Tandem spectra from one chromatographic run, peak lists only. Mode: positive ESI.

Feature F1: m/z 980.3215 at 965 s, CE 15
strong (>30%): 221.081 281.050 341.020 355.072 429.095 980.320
medium (5-30%): 147.060 207.028 282.051 342.020 356.073 415.043 430.095 503.118

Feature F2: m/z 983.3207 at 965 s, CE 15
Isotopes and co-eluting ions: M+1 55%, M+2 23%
strong (>30%): 207.028 221.080 281.050 282.051 283.048 341.020 343.018 355.073 356.073 357.071 429.096 431.092 983.325
medium (5-30%): 430.094

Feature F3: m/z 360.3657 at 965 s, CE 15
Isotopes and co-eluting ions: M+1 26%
strong (>30%): 268.300 360.367
medium (5-30%): 91.047 269.301
weak (<5%): 58.058 69.062 81.065 137.067 148.106 182.844 268.800 270.298 270.307 327.970

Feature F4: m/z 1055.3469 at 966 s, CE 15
strong (>30%): 221.081 281.050 341.020 355.072 356.073 429.096 1055.346
medium (5-30%): 207.028 222.082 282.051 342.022 357.070 430.097 503.119

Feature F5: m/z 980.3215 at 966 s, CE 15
strong (>30%): 221.081 281.050 341.020 355.073 429.096 980.321
medium (5-30%): 147.060 207.029 266.998 282.050 342.020 356.074 430.096 503.119

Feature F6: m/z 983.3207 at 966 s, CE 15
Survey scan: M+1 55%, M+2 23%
strong (>30%): 147.060 221.080 281.051 282.053 283.053 341.020 342.020 343.018 355.074 356.075 357.072 429.096 431.096 983.321

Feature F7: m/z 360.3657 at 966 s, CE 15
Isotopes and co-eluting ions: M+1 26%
strong (>30%): 268.298 360.366
medium (5-30%): 91.047 269.301
weak (<5%): 92.049 209.188 270.237

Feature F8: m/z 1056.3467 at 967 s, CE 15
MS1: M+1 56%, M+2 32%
strong (>30%): 221.081 281.050 282.051 341.020 355.073 356.074 357.072 1056.346
medium (5-30%): 147.060 207.028 283.047 342.020 429.097 430.097

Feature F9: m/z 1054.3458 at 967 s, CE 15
strong (>30%): 221.081 281.050 341.019 355.073 429.096 1054.347
medium (5-30%): 147.059 207.028 266.998 282.051 356.074 415.043 430.095 503.120

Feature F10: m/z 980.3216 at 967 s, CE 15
strong (>30%): 221.081 281.050 341.021 355.073 429.095 980.321
medium (5-30%): 147.059 207.028 282.052 342.021 356.075 430.096 503.118 504.120

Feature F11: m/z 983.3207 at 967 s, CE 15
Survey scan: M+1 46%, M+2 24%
strong (>30%): 221.081 281.051 282.050 283.047 341.020 343.018 355.073 356.073 357.070 430.096 983.320
medium (5-30%): 222.082 429.095 431.097

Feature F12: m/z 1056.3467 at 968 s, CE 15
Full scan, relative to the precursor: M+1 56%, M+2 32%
strong (>30%): 221.081 281.050 282.052 341.021 355.072 356.072 357.071 1056.344
medium (5-30%): 207.028 222.081 283.048 342.021 429.094 430.097

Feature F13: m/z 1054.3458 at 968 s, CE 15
strong (>30%): 221.081 281.050 341.020 355.073 429.095 1054.348
medium (5-30%): 207.028 266.998 282.050 356.073 357.071 415.042 430.096 503.119

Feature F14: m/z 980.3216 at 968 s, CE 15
strong (>30%): 221.081 281.050 341.021 355.073 429.096 980.321
medium (5-30%): 207.028 266.998 282.053 342.020 356.074 415.044 430.098 503.118

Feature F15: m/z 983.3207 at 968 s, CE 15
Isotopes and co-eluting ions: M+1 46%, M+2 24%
strong (>30%): 207.029 221.080 281.050 282.051 283.049 341.019 355.073 357.073 429.096 983.321
medium (5-30%): 222.080 342.020 356.074 431.094

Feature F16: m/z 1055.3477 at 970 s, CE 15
strong (>30%): 221.081 281.050 341.020 355.073 356.074 1055.347
medium (5-30%): 147.060 207.028 222.081 266.998 282.051 357.072 429.095 430.098

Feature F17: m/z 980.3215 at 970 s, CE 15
strong (>30%): 221.081 281.051 341.020 355.071 429.096 980.320
medium (5-30%): 207.028 266.997 282.050 283.048 342.021 356.073 430.097 503.120

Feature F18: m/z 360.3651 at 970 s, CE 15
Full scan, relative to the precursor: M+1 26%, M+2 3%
strong (>30%): 268.299 360.366
medium (5-30%): 91.047
weak (<5%): 65.030 92.050 92.053 104.066 269.300 325.803 327.962 327.971

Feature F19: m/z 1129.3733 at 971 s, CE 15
strong (>30%): 221.081 281.050 341.019 355.073 356.073 429.097 1129.371
medium (5-30%): 207.028 222.081 282.052 342.021 357.072 430.098 431.093

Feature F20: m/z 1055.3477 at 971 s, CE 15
strong (>30%): 221.081 281.050 341.020 355.073 356.074 1055.345
medium (5-30%): 207.029 266.997 282.051 357.071 415.044 429.096 430.097 503.120

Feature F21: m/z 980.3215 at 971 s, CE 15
strong (>30%): 221.081 281.050 341.020 355.072 429.096 980.318
medium (5-30%): 147.059 207.027 266.998 282.051 283.048 356.074 430.098 503.120

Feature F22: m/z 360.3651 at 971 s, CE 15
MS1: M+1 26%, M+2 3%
strong (>30%): 268.299 360.366
medium (5-30%): 91.047 269.303
weak (<5%): 92.052 134.092 167.065 237.291 254.962 293.710 297.927 327.971

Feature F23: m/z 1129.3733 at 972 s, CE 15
strong (>30%): 221.081 281.050 341.020 355.072 356.074 429.095 1129.372
medium (5-30%): 207.028 282.051 342.021 357.072 430.098 431.092 503.117

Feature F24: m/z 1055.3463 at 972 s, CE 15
strong (>30%): 221.081 281.050 341.019 355.073 356.074 429.095 1055.343
medium (5-30%): 147.059 207.028 282.051 342.021 357.070 415.042 503.119

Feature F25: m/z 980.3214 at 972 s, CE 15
strong (>30%): 221.081 281.050 341.020 355.072 429.094 980.323
medium (5-30%): 207.029 282.050 283.049 342.021 356.075 415.042 430.096 503.122

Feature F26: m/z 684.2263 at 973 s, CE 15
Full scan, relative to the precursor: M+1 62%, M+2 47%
strong (>30%): 221.082 341.021 355.072 429.097 684.225
medium (5-30%): 147.061 207.028 266.997 281.049 342.021 343.017 356.074 430.097 431.096

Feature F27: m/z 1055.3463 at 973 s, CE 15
strong (>30%): 221.081 281.050 341.020 355.072 356.073 1055.346
medium (5-30%): 207.028 266.998 282.051 342.021 357.071 429.095 430.096 503.118

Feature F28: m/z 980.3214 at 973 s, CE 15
strong (>30%): 221.081 281.050 341.020 355.073 429.095 980.323
medium (5-30%): 147.059 207.028 282.051 342.020 356.073 415.041 430.097 503.118

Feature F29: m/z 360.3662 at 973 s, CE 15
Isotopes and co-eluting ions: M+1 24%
strong (>30%): 268.298 360.366
medium (5-30%): 91.047 269.301
weak (<5%): 164.140 268.840 270.305 327.954

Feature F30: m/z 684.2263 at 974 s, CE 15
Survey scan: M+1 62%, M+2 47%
strong (>30%): 221.081 266.998 341.021 342.019 355.072 429.097
medium (5-30%): 147.060 207.028 281.050 343.017 430.093 431.094 684.220 684.233

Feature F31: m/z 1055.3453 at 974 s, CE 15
strong (>30%): 221.081 281.050 341.020 355.072 356.073 429.096 1055.345
medium (5-30%): 147.060 207.028 282.050 357.071 415.043 430.096 503.117

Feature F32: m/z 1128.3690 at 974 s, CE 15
strong (>30%): 221.081 281.051 341.020 355.073 429.095 1128.368
medium (5-30%): 147.060 207.028 282.051 342.022 356.074 357.072 415.042 430.096

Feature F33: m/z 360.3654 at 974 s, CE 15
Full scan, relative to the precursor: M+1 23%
strong (>30%): 268.298 360.366
medium (5-30%): 91.048
weak (<5%): 58.058 267.870 269.105 269.299 269.306 323.164 332.170 343.019

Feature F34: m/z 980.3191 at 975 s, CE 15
strong (>30%): 207.029 221.081 281.051 341.021 355.073 429.096 980.323
medium (5-30%): 147.061 266.999 282.059 342.023 356.073 430.100 503.118

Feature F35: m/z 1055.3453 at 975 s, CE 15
strong (>30%): 221.081 281.051 341.020 355.073 356.074 429.096 1055.347
medium (5-30%): 147.060 207.028 266.997 282.052 357.071 430.096 503.119

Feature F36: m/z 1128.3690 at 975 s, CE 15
strong (>30%): 221.081 281.050 341.020 355.073 429.095 1128.368
medium (5-30%): 207.028 222.082 266.998 282.050 342.020 356.073 430.097 431.094

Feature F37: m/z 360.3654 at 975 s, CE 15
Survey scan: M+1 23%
strong (>30%): 268.299 360.366
medium (5-30%): 91.047
weak (<5%): 92.052 115.121 269.298 269.306 270.305 327.970 328.966 330.187

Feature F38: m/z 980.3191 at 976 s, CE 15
strong (>30%): 221.080 281.050 341.019 355.074 429.095 980.320
medium (5-30%): 147.060 207.028 266.998 282.050 356.074 415.042 430.098 503.118

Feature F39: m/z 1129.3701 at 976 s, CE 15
strong (>30%): 221.081 281.050 341.020 355.073 356.073 429.095 1129.371
medium (5-30%): 147.060 207.029 266.998 282.052 357.070 430.098 431.093

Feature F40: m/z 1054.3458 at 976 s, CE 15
strong (>30%): 221.081 281.050 341.021 355.073 356.073 429.096 1054.345
medium (5-30%): 207.028 266.998 282.051 342.020 357.070 430.096 503.117

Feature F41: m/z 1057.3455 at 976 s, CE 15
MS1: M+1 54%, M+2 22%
strong (>30%): 207.029 221.081 281.051 282.051 283.046 341.019 355.073 356.074 357.071 1057.344
medium (5-30%): 222.082 343.018 429.096 431.094

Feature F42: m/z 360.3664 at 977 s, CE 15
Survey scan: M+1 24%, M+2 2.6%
strong (>30%): 268.298 360.365
medium (5-30%): 91.048 269.302
weak (<5%): 92.051 235.206 270.308 327.966 328.985 331.123

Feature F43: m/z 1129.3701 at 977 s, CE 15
strong (>30%): 221.081 281.050 341.021 355.072 356.074 429.096 1129.371
medium (5-30%): 147.060 207.029 222.081 282.051 357.069 430.095 431.094

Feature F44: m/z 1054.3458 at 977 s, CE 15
strong (>30%): 221.081 281.050 341.020 355.072 429.095 1054.345
medium (5-30%): 207.028 266.997 282.051 356.073 357.069 415.041 430.097 503.119

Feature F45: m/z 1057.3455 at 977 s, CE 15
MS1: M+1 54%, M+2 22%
strong (>30%): 221.081 281.051 282.051 341.021 355.074 356.074 357.072 1057.348
medium (5-30%): 207.028 266.999 283.048 429.096 430.096 431.095

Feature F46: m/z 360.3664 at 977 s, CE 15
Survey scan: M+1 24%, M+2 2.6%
strong (>30%): 268.299 360.365
medium (5-30%): 91.046 269.301

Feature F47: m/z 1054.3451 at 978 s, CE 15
strong (>30%): 221.081 281.050 341.020 355.073 429.096 1054.346
medium (5-30%): 207.029 266.998 282.051 356.073 357.072 415.041 430.094 503.119

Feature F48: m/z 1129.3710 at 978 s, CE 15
strong (>30%): 221.081 281.050 341.020 355.072 356.073 429.095 430.097 1129.371
medium (5-30%): 207.029 222.081 282.051 342.023 357.069 431.095

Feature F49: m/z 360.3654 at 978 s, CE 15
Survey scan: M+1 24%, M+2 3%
strong (>30%): 268.298 360.366
medium (5-30%): 91.047 269.301
weak (<5%): 270.306 300.928 332.372

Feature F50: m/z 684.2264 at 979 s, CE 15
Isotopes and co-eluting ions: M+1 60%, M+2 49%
strong (>30%): 221.080 266.997 341.021 342.020 355.072 429.095
medium (5-30%): 147.060 207.028 222.082 281.050 343.016 400.991 431.098 684.221

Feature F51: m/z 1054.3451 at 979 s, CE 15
strong (>30%): 221.081 281.051 341.020 355.073 356.074 429.096 1054.345
medium (5-30%): 147.060 207.028 266.998 282.050 415.042 430.097 503.118

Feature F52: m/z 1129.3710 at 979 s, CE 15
strong (>30%): 221.081 281.050 341.020 355.073 356.073 429.096 430.096 1129.370
medium (5-30%): 207.029 266.998 282.051 342.021 357.072 431.092

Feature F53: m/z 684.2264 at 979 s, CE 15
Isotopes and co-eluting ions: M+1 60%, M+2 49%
strong (>30%): 207.029 221.081 341.020 342.020 355.071 429.095 430.096 684.231
medium (5-30%): 73.039 147.059 281.049 343.017 356.075 431.097

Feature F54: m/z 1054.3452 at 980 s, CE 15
strong (>30%): 221.081 281.050 355.073 429.096 1054.343
medium (5-30%): 207.028 266.998 282.050 341.020 356.074 357.071 415.042 430.095 503.117

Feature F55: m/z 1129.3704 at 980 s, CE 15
strong (>30%): 221.081 281.050 341.020 355.073 356.073 429.095 1129.372
medium (5-30%): 207.028 222.081 266.998 282.052 342.019 430.096 431.096

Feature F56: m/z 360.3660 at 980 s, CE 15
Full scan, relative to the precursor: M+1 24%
strong (>30%): 268.299 360.366
medium (5-30%): 91.047 269.301
weak (<5%): 80.976 92.050 117.955 214.876 282.821 326.962 327.965

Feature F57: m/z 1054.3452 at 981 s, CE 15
strong (>30%): 221.081 281.051 355.073 1054.343
medium (5-30%): 147.059 207.028 266.997 282.050 341.021 356.074 357.071 415.044 429.094 503.121

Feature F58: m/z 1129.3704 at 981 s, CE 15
strong (>30%): 221.081 281.050 341.020 355.072 356.074 429.096 1129.370
medium (5-30%): 207.029 222.082 282.050 342.020 357.070 430.096 431.094

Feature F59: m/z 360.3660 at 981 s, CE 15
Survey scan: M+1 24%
strong (>30%): 268.298 360.366
medium (5-30%): 91.047 269.301
weak (<5%): 92.049 158.094 195.090 270.305 315.124 327.972

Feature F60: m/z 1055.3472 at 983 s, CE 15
strong (>30%): 221.081 281.050 341.019 355.073 356.074 1055.347
medium (5-30%): 207.028 266.998 282.051 283.050 342.020 357.071 429.096 430.097

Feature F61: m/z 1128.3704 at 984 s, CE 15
strong (>30%): 221.081 281.050 341.020 355.072 429.095 1128.372
medium (5-30%): 207.028 266.998 282.051 356.073 357.069 415.043 430.098 431.092

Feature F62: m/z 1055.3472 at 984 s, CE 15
strong (>30%): 221.081 281.050 282.052 341.019 355.073 356.074 1055.348
medium (5-30%): 207.028 357.073 415.042 429.096 430.096 431.096 503.121

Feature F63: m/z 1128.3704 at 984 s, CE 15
strong (>30%): 207.029 221.081 281.050 341.020 355.073 356.074 429.096 1128.370
medium (5-30%): 147.060 282.051 357.069 415.043 430.096 431.094

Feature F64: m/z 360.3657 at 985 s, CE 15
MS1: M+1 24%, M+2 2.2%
strong (>30%): 268.297 360.366
medium (5-30%): 91.047 268.303 269.304
weak (<5%): 92.050 119.081 136.089 269.296 270.305 311.001

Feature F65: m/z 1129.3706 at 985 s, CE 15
strong (>30%): 221.081 281.050 341.020 355.072 356.074 429.096 430.096 1129.368
medium (5-30%): 207.028 266.998 282.050 342.019 357.071 431.095

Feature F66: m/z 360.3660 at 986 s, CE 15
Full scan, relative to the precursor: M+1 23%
strong (>30%): 268.298 360.366
medium (5-30%): 91.047 269.303
weak (<5%): 92.050 175.118 179.147 269.296 270.240 270.302 314.936

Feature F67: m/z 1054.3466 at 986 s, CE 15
strong (>30%): 221.081 281.050 341.020 355.073 356.072 1054.346
medium (5-30%): 147.060 207.027 266.997 282.049 283.048 415.041 429.095 503.119

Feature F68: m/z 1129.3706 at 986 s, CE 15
strong (>30%): 207.028 221.081 281.050 341.020 355.074 356.074 429.096 430.098 1129.371
medium (5-30%): 222.081 282.052 342.020 357.072 431.095

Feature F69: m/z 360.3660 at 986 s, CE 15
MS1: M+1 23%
strong (>30%): 268.298 360.366
medium (5-30%): 91.047 269.303
weak (<5%): 92.050 196.241 286.932

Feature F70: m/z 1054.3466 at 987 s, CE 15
strong (>30%): 221.081 281.050 355.072 429.095 1054.345
medium (5-30%): 147.059 207.028 266.998 282.049 341.019 356.073 357.073 415.043 503.119

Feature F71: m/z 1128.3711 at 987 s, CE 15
strong (>30%): 221.081 281.050 341.020 355.073 429.095 1128.371
medium (5-30%): 207.028 266.997 342.021 356.074 357.070 430.096 431.096 503.119

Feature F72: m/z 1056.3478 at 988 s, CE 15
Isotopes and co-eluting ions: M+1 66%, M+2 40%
strong (>30%): 221.081 281.050 341.019 355.074 356.073 357.071 1056.345
medium (5-30%): 73.039 207.029 282.051 283.048 342.021 343.018 429.096

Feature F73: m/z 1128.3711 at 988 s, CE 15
strong (>30%): 221.081 281.050 341.021 355.073 429.096 1128.369
medium (5-30%): 207.028 266.997 282.051 342.021 356.074 357.072 430.095 431.092

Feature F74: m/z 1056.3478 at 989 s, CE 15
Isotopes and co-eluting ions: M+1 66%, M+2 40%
strong (>30%): 207.029 221.081 281.050 282.051 341.020 355.073 356.072 357.070 429.096 1056.348
medium (5-30%): 266.998 283.048 430.095 504.118

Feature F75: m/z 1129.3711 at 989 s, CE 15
strong (>30%): 207.029 221.081 281.050 341.020 355.073 356.074 429.096 430.098 1129.373
medium (5-30%): 222.082 282.053 342.020 357.071 431.095

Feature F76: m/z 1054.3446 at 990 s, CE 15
strong (>30%): 221.081 281.051 355.073 356.074 429.096 1054.353
medium (5-30%): 207.028 282.050 341.018 341.026 342.020 357.070 430.096 503.117

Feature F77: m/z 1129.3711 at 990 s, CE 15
strong (>30%): 221.081 281.050 341.020 355.072 356.074 429.096 430.096 1129.369
medium (5-30%): 207.028 222.083 282.051 342.021 357.071 431.095

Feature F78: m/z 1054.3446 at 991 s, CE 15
strong (>30%): 221.080 281.050 341.020 355.073 429.096 1054.345
medium (5-30%): 147.059 207.028 282.052 356.078 357.072 430.097 503.120 504.119

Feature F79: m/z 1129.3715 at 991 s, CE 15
strong (>30%): 221.081 281.050 341.020 355.073 356.073 429.095 430.096 1129.371
medium (5-30%): 207.028 222.082 282.051 342.020 357.072 431.093

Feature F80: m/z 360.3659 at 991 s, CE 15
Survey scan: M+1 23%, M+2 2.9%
strong (>30%): 268.298 360.367
medium (5-30%): 91.047 269.301
weak (<5%): 241.058

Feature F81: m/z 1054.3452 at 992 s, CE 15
strong (>30%): 221.081 281.050 282.051 341.022 355.073 356.075 429.094 1054.344
medium (5-30%): 147.061 207.027 342.021 357.070 415.043 503.120

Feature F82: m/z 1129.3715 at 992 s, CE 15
strong (>30%): 221.081 281.050 341.020 355.072 356.074 429.096 1129.369
medium (5-30%): 207.028 222.082 266.998 282.051 342.022 430.097 431.094

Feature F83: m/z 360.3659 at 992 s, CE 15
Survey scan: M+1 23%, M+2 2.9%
strong (>30%): 268.298 360.366
medium (5-30%): 91.047 269.303
weak (<5%): 327.966 328.989 341.106 343.313

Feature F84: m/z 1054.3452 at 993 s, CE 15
strong (>30%): 221.081 281.050 341.020 355.072 356.073 1054.344
medium (5-30%): 147.061 207.029 222.082 266.998 282.050 357.071 429.092 503.119

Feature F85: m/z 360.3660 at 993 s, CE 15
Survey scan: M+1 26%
strong (>30%): 268.298 360.366
medium (5-30%): 91.047 269.302
weak (<5%): 92.050 270.302 270.307

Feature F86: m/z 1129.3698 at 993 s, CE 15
strong (>30%): 221.081 281.050 341.019 355.073 356.073 357.072 429.096 430.098 1129.373
medium (5-30%): 207.029 222.081 266.995 282.050 431.095

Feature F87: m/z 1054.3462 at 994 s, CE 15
strong (>30%): 221.081 281.049 341.020 355.073 356.075 1054.344
medium (5-30%): 147.060 207.027 266.999 282.052 342.019 429.095 430.095 503.117

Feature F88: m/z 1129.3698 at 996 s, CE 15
strong (>30%): 207.028 221.081 281.051 341.020 355.072 356.074 429.096 430.098 1129.373
medium (5-30%): 266.998 282.050 342.019 431.094 503.119

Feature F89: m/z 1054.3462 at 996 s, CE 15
strong (>30%): 221.081 281.050 341.021 355.072 429.097 1054.342
medium (5-30%): 207.031 282.052 356.074 357.071 415.043 430.095 503.118 504.122

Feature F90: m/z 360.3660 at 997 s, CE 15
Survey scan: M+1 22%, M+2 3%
strong (>30%): 268.298 360.366
medium (5-30%): 91.047 269.302
weak (<5%): 92.051 163.069 201.877 234.283 268.962 357.755

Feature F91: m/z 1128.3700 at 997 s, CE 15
strong (>30%): 221.081 281.050 341.021 355.073 429.096 1128.369
medium (5-30%): 147.059 207.028 266.998 282.052 342.022 356.074 430.097 503.118

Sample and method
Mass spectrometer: Waters SYNAPT G2-S
